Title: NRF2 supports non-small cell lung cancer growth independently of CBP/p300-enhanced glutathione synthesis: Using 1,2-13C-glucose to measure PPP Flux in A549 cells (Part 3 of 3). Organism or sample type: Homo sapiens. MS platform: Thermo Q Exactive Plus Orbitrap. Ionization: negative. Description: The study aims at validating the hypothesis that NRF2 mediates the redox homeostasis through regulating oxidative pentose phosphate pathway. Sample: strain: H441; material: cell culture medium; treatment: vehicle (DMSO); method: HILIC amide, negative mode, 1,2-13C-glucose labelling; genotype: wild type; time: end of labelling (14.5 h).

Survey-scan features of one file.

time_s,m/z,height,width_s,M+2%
396,173.031,8.5e4,7,-
397,217.011,1.6e5,12,-
397,273.891,1.1e5,3,-
397,76.969,1.5e5,3,-
397,116.923,1.2e5,5,-
398,125.899,1.8e5,3,-
399,116.968,1.4e5,5,-
399,120.021,1.3e5,5,-
399,155.063,1.2e5,6,-
400,125.899,1.8e5,1,-
400,116.923,1.2e5,3,-
400,60.019,2.1e5,3,-
400,155.007,1.1e5,2,-
400,76.968,1.3e5,2,-
401,61.971,2.2e5,3,-
401,125.898,1.8e5,7,-
401,60.001,1.5e5,3,-
401,116.933,3.6e5,2,-
401,116.924,1.0e5,3,-
401,384.389,1.1e5,3,-
402,173.030,9.3e4,3,-
402,172.964,9.1e4,3,-
402,137.939,7.3e5,3,-
402,154.994,1.6e5,33,-
402,116.968,1.4e5,5,-
402,155.063,1.2e5,5,-
402,383.568,1.1e5,5,-
402,137.026,9.7e4,10,-
402,511.090,9.0e4,3,-
403,242.103,8.7e4,6,-
403,155.007,1.3e5,3,-
403,129.055,3.9e5,31,-
404,76.969,1.6e5,3,-
404,116.923,1.3e5,7,-
405,116.933,4.0e5,3,-
405,288.040,1.1e5,4,-
405,125.899,2.2e5,8,-
405,60.019,1.8e5,2,-
406,172.883,8.9e4,5,-
406,76.968,1.4e5,2,-
406,155.007,1.2e5,5,-
407,217.011,1.6e5,10,-
407,116.923,1.2e5,3,-
407,137.026,8.6e4,3,-
407,99.924,2.0e5,14,-
408,116.968,1.4e5,4,-
408,173.031,9.1e4,3,-
408,116.933,3.6e5,2,-
408,155.063,1.1e5,4,-
409,125.899,1.9e5,4,-
410,60.019,2.2e5,2,-
410,76.969,1.4e5,4,-
410,60.019,2.0e5,3,-
411,116.924,9.9e4,4,-
411,172.884,9.2e4,5,-
412,173.030,1.0e5,3,-
412,116.968,1.4e5,3,-
412,76.969,1.4e5,2,-
412,155.062,1.3e5,3,-
412,155.007,1.1e5,7,-
413,125.899,1.5e5,3,-
414,116.933,3.8e5,6,-
414,137.026,8.6e4,6,-
414,76.968,1.6e5,3,-
415,383.066,1.8e5,2,-
415,155.007,1.4e5,4,-
415,116.933,3.6e5,1,-
416,60.001,1.5e5,6,-
416,116.886,1.4e5,6,-
416,169.876,9.1e4,3,-
416,116.923,1.3e5,5,-
416,95.980,8.4e4,17,-
417,137.026,9.7e4,3,-
417,172.883,1.0e5,7,-
418,154.938,1.3e5,6,-
418,125.899,2.1e5,4,-
418,116.923,1.3e5,8,-
419,137.026,9.9e4,11,-
419,172.949,8.9e4,2,-
419,155.007,1.3e5,4,-
419,172.965,1.0e5,9,-
419,125.899,1.8e5,1,-
420,99.924,1.9e5,11,-
420,76.969,1.7e5,6,-
420,125.898,1.4e5,4,-
420,155.007,1.2e5,5,-
420,172.964,9.2e4,4,-
420,172.882,8.5e4,2,-
421,116.923,1.3e5,3,-
421,137.939,8.3e5,21,-
421,116.933,3.8e5,4,-
421,60.031,1.5e5,7,-
422,384.389,8.3e4,3,-
422,154.940,1.0e5,2,-
423,155.007,1.4e5,7,-
423,155.063,1.3e5,7,-
423,169.876,9.8e4,7,-
423,116.933,4.1e5,5,-
423,116.968,1.5e5,7,-
423,173.030,9.4e4,7,-
423,321.065,1.2e5,22,-
423,136.990,6.1e5,32,-
424,99.924,1.8e5,1,-
424,154.938,1.3e5,3,-
424,61.971,2.1e5,2,-
425,125.899,2.2e5,5,-
425,172.884,9.0e4,3,-
425,243.368,8.9e4,3,-
425,120.021,8.3e4,4,-
426,142.019,3.1e5,26,-
426,217.011,1.7e5,13,-
426,60.019,2.1e5,3,-
426,116.968,1.4e5,3,-
426,155.063,1.2e5,3,-
426,60.031,1.4e5,3,-
426,116.923,1.2e5,7,-
426,173.030,8.9e4,3,-
427,125.899,1.5e5,6,-
428,383.066,9.6e4,3,-
428,76.969,1.6e5,3,-
429,99.924,1.9e5,12,-
429,116.886,1.6e5,4,-
429,154.938,1.2e5,4,-
429,172.884,1.0e5,5,-
430,116.923,1.4e5,4,-
430,154.994,1.7e5,36,-
431,116.923,1.4e5,6,-
431,172.949,9.3e4,3,-
431,62.003,2.1e5,3,-
431,76.968,1.5e5,3,-
431,116.968,1.4e5,3,-
431,173.030,9.7e4,3,-
431,155.063,1.3e5,3,-
431,116.933,3.5e5,4,-
432,155.007,1.3e5,5,-
432,125.899,1.8e5,3,-
432,154.938,1.2e5,3,-
433,60.001,1.4e5,3,-
434,125.899,1.6e5,1,-
434,116.968,1.4e5,3,-
434,155.063,1.3e5,3,-
434,173.031,9.5e4,2,-
435,116.933,4.0e5,2,-
435,116.923,1.4e5,4,-
435,172.949,1.1e5,1,-
436,116.887,1.3e5,3,-
436,137.939,9.0e5,10,-
436,134.046,1.2e6,52,-
436,60.019,2.4e5,4,-
436,125.899,1.9e5,2,-
436,217.011,1.5e5,9,-
436,155.007,1.4e5,11,-
436,155.063,1.3e5,7,-
436,172.965,1.2e5,1,-
436,60.031,1.6e5,5,-
436,116.968,1.5e5,5,-
436,173.030,1.0e5,5,-
437,282.796,8.5e4,6,-
437,352.858,1.1e5,7,-
438,116.933,3.9e5,3,-
438,169.876,8.6e4,15,-
439,125.899,2.0e5,5,-
439,116.923,1.4e5,6,-
439,172.949,9.4e4,2,-
440,60.001,1.5e5,6,-
440,154.938,1.3e5,5,-
440,266.078,8.8e4,2,-
441,60.019,2.2e5,2,-
441,99.924,1.6e5,3,-
441,137.026,1.2e5,12,-
441,116.923,1.4e5,8,-
442,172.883,9.6e4,7,-
442,60.019,2.3e5,7,-
442,76.969,1.9e5,15,-
442,116.933,4.2e5,2,-
442,154.940,1.2e5,3,-
443,383.066,1.4e5,3,-
443,116.968,1.5e5,3,-
443,155.063,1.3e5,4,-
444,136.990,6.4e5,21,-
444,125.899,1.8e5,6,-
444,173.030,9.3e4,3,-
444,116.933,4.2e5,2,-
444,282.545,1.0e5,5,-
444,137.939,9.3e5,9,-
444,169.876,9.5e4,6,-
444,116.923,1.4e5,4,-
444,243.033,1.4e5,2,-
444,154.938,1.4e5,5,-
444,172.964,1.0e5,4,-
445,116.886,1.5e5,3,-
445,137.026,1.1e5,9,-
445,172.884,9.8e4,5,-
445,125.899,1.8e5,1,-
446,217.011,1.6e5,16,-
446,116.968,1.4e5,2,-
446,155.064,1.2e5,2,-
446,172.965,1.0e5,6,-
446,116.933,4.8e5,2,-
446,118.932,2.2e5,99,-
446,61.019,1.5e5,1,-
447,137.939,9.4e5,4,-
447,125.899,2.1e5,2,-
447,116.887,1.5e5,2,-
447,123.901,5.6e5,14,-
447,154.994,1.8e5,21,-
447,116.923,1.4e5,4,-
447,142.019,3.0e5,7,-
448,99.924,1.9e5,6,-
448,76.968,1.6e5,3,-
448,60.014,1.0e5,8,-
448,125.899,2.0e5,5,-
448,188.092,8.9e4,26,-
448,60.031,1.5e5,7,-
449,134.046,1.2e6,8,-
449,61.019,1.3e5,2,-
449,116.933,4.5e5,6,-
449,116.887,1.3e5,3,-
449,154.940,1.0e5,2,-
450,116.968,1.6e5,5,-
450,76.968,1.8e5,2,-
450,155.063,1.3e5,6,-
450,173.031,1.0e5,7,-
451,155.007,1.4e5,16,-
451,116.923,1.2e5,3,-
451,154.938,1.3e5,5,-
452,134.046,1.2e6,5,-
452,99.924,2.3e5,11,-
452,116.886,1.7e5,4,-
453,125.899,1.7e5,2,-
453,169.876,1.0e5,6,-
454,172.884,1.0e5,5,-
454,76.969,1.5e5,4,-
456,223.019,2.9e5,2,-
456,142.019,2.8e5,13,-
456,116.924,1.1e5,2,-
456,172.949,8.9e4,6,-
456,125.899,1.7e5,2,-
456,154.940,1.3e5,2,-
456,172.965,1.1e5,8,-
456,116.933,4.5e5,3,-
457,123.901,5.8e5,12,-
457,116.968,1.5e5,2,-
457,155.063,1.4e5,6,-
457,173.031,9.4e4,6,-
457,155.007,1.4e5,10,-
457,137.026,1.2e5,7,-
458,125.899,2.0e5,11,-
458,116.933,4.7e5,2,-
458,154.938,1.3e5,3,-
458,172.883,9.3e4,3,-
459,116.886,1.6e5,3,-
459,136.990,6.5e5,17,-
459,116.933,4.3e5,4,-
460,129.055,3.5e5,48,-
460,116.968,1.5e5,5,-
460,155.063,1.3e5,5,-
460,173.031,9.7e4,5,-
460,116.923,1.4e5,12,-
460,172.949,9.7e4,3,-
460,110.023,8.8e4,10,-
461,99.924,1.7e5,2,-
461,76.968,1.7e5,1,-
461,116.887,1.1e5,2,-
461,154.940,1.0e5,2,-
461,169.876,9.2e4,10,-
462,217.011,1.8e5,10,-
462,76.968,1.4e5,2,-
462,116.923,1.3e5,2,-
463,377.396,1.5e5,1,-
463,137.026,1.1e5,8,-
463,155.008,9.8e4,3,-
463,154.938,1.3e5,3,-
463,123.055,8.6e4,3,-
463,116.886,1.6e5,3,-
464,154.994,1.6e5,2,-
464,116.924,1.4e5,3,-
464,136.990,5.9e5,4,-
465,76.968,1.6e5,2,-
465,154.940,8.6e4,4,-
465,155.063,1.3e5,5,-
466,116.968,1.4e5,4,-
466,173.030,9.2e4,5,-
466,76.969,1.5e5,3,-
466,155.007,1.2e5,5,-
466,172.965,9.5e4,5,-
466,116.923,1.5e5,6,-
467,116.933,4.4e5,5,-
467,172.883,9.6e4,5,-
470,134.046,1.2e6,24,-
470,116.923,1.5e5,8,-
470,76.969,1.6e5,4,-
470,116.933,4.3e5,1,-
471,116.968,1.5e5,3,-
471,172.964,8.8e4,4,-
471,173.031,8.8e4,3,-
471,155.007,1.4e5,7,-
471,155.063,1.3e5,4,-
471,125.899,2.1e5,7,-
471,91.029,1.3e5,1,-
472,116.933,4.5e5,2,-
472,61.019,1.7e5,3,-
473,76.969,1.4e5,1,-
473,172.949,1.0e5,2,-
473,172.965,1.0e5,3,-
473,173.031,9.1e4,4,-
474,76.969,1.4e5,2,-
474,155.063,1.2e5,5,-
474,125.899,1.9e5,4,-
474,116.968,1.5e5,3,-
474,155.007,1.5e5,8,-
475,60.019,2.4e5,3,-
475,125.899,2.3e5,5,-
476,120.019,1.3e5,6,-
476,116.933,4.7e5,4,-
476,60.019,2.1e5,2,-
476,76.969,1.5e5,1,-
476,377.731,8.3e4,1,-
477,116.923,1.4e5,11,-
477,137.026,1.3e5,8,-
477,172.949,8.8e4,3,-
478,99.924,1.9e5,9,-
478,169.876,9.7e4,9,-
479,116.933,4.9e5,2,-
